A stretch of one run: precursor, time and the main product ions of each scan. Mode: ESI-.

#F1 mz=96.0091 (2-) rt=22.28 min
strong (>30%): 68.014 78.959 96.009
medium (5-30%): 52.019 64.813 77.969 78.717 90.657 100.426 102.647
weak (<5%): 69.828

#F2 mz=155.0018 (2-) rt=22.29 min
strong (>30%): 96.970
medium (5-30%): 57.034 59.013 60.413 64.995 69.233 78.959 89.689 92.378 93.046 94.049 99.211 102.612 105.156 108.478 112.727 114.561 116.615 118.221 125.313 147.168 172.958

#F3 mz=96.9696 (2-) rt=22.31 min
strong (>30%): 78.959
medium (5-30%): 96.970

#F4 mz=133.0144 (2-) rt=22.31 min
strong (>30%): 71.013 115.004 133.014
medium (5-30%): 72.993 89.024

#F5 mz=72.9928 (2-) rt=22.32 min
strong (>30%): 72.993
weak (<5%): 52.227 54.954 55.412 55.878 59.046 60.032 60.560 62.831 67.994 68.046 77.962 81.310 89.337

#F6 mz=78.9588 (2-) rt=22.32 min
strong (>30%): 78.959
weak (<5%): 63.962

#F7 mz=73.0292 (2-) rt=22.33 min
strong (>30%): 73.029
weak (<5%): 53.487 56.976 57.301 58.820 59.513 61.971 65.514 67.304 69.142 69.630 83.055 83.805

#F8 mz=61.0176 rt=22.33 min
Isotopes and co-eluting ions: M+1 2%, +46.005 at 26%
strong (>30%): 61.018
weak (<5%): 60.988 60.993

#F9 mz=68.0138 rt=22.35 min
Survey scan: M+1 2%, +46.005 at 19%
strong (>30%): 50.003 68.014
weak (<5%): 65.998

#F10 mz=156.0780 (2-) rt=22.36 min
strong (>30%): 114.056 156.078
medium (5-30%): 59.013 79.858 112.040
weak (<5%): 58.023 62.362 75.566 85.772 89.454 98.916 103.062 123.008 127.420 162.867

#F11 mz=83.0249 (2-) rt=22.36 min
strong (>30%): 83.025
medium (5-30%): 65.014 68.001
weak (<5%): 60.891 61.595 62.562 63.873 64.742 65.998 66.954 69.083 73.762 75.919 81.470 95.951

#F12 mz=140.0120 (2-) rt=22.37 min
strong (>30%): 78.959
medium (5-30%): 140.012

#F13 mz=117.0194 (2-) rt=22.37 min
strong (>30%): 73.029 117.019
medium (5-30%): 99.009

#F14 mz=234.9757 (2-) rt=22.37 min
strong (>30%): 59.013
medium (5-30%): 131.973 175.963

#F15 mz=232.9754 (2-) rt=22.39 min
strong (>30%): 59.013
medium (5-30%): 188.986

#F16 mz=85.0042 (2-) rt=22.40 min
strong (>30%): 85.004
medium (5-30%): 57.993
weak (<5%): 57.483 59.969 66.272 68.535 70.067 70.165 71.099 73.378 74.934 79.429 96.522

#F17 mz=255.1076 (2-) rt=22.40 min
strong (>30%): 131.083 173.105
medium (5-30%): 156.078

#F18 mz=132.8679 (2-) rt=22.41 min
strong (>30%): 71.013 115.004
medium (5-30%): 72.993 89.024 132.868

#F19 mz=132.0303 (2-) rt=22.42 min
strong (>30%): 88.040 132.030
medium (5-30%): 71.013 114.020 115.004

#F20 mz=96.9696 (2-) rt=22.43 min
strong (>30%): 78.959
medium (5-30%): 96.970

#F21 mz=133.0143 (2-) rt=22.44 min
strong (>30%): 71.013 115.004 133.014
medium (5-30%): 72.993 89.024

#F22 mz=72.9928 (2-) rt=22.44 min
strong (>30%): 72.993
weak (<5%): 52.187 54.205 60.637 63.386 65.212 71.187 71.382 77.540 78.172 85.411

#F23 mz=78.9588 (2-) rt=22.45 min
strong (>30%): 78.959

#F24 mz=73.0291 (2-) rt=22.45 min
strong (>30%): 73.029
weak (<5%): 52.111 79.186

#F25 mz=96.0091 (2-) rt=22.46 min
strong (>30%): 68.014 78.959 96.009
medium (5-30%): 55.721 64.358 68.930 69.773 71.255 77.254 77.969 81.401 81.747 98.831
weak (<5%): 59.162 69.970

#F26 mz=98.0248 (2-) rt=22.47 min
strong (>30%): 98.025
weak (<5%): 54.385 58.849 62.213 67.135 67.663 71.013 78.186 80.014 85.045 111.429

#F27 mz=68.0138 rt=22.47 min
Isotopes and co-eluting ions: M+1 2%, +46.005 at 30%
strong (>30%): 50.003 68.014
weak (<5%): 65.998

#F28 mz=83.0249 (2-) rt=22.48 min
strong (>30%): 83.025
medium (5-30%): 65.014 68.001
weak (<5%): 51.612 52.658 74.585 90.488 91.633 94.758 99.645 100.656

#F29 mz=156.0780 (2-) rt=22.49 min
strong (>30%): 114.056 156.078
medium (5-30%): 75.471 97.298 99.043 109.063 112.040 112.088 127.093 135.244
weak (<5%): 53.489 59.300

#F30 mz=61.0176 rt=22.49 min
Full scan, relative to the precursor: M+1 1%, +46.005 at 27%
strong (>30%): 61.018
weak (<5%): 60.988 60.993

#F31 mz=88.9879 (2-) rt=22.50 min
strong (>30%): 59.013 60.993 88.988
medium (5-30%): 56.705 58.166 59.146 67.332 70.480 78.242 78.887 81.216 86.295 96.775 99.002 103.219 104.075

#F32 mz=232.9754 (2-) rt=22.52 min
strong (>30%): 59.013
medium (5-30%): 188.986

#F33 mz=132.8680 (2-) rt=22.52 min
strong (>30%): 71.013 115.004
medium (5-30%): 72.993 89.024 132.868

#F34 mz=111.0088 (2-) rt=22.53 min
strong (>30%): 67.018 111.009
medium (5-30%): 68.014 78.959 91.632 91.634
weak (<5%): 54.781 55.154 57.896 59.025 63.047 65.347 68.311 72.515 73.425 75.005 83.571 93.227 96.101 114.716 120.740 122.376

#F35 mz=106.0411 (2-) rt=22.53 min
strong (>30%): 106.041
medium (5-30%): 64.019 65.014
weak (<5%): 51.523 52.315 52.363 54.557 56.388 56.638 57.351 59.179 59.750 63.564 75.042 86.178 94.322 99.764

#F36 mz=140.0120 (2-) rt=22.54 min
strong (>30%): 78.959
medium (5-30%): 140.012

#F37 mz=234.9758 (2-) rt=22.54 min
strong (>30%): 59.013
medium (5-30%): 131.973 175.963

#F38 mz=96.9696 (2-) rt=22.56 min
strong (>30%): 78.959
medium (5-30%): 96.970

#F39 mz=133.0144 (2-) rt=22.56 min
strong (>30%): 71.013 115.004 133.014
medium (5-30%): 72.993 89.024

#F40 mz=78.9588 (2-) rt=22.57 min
strong (>30%): 78.959
weak (<5%): 62.964

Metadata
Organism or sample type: Mus musculus
Acquired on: Thermo Exactive Plus Orbitrap
Preparation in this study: BMDMs stimulated 9 h, harvested in cold saline; three-phase chloroform/methanol/water extraction, aqueous phase dried; HILIC amide column, Q Exactive Orbitrap, positive and negative mode, data-dependent MS2.
Method: HILIC, negative mode
Treatment: medium control (no LPS, complete medium)
Genotype: wild type
Time: 9 h
Material: bone marrow-derived macrophages
Project: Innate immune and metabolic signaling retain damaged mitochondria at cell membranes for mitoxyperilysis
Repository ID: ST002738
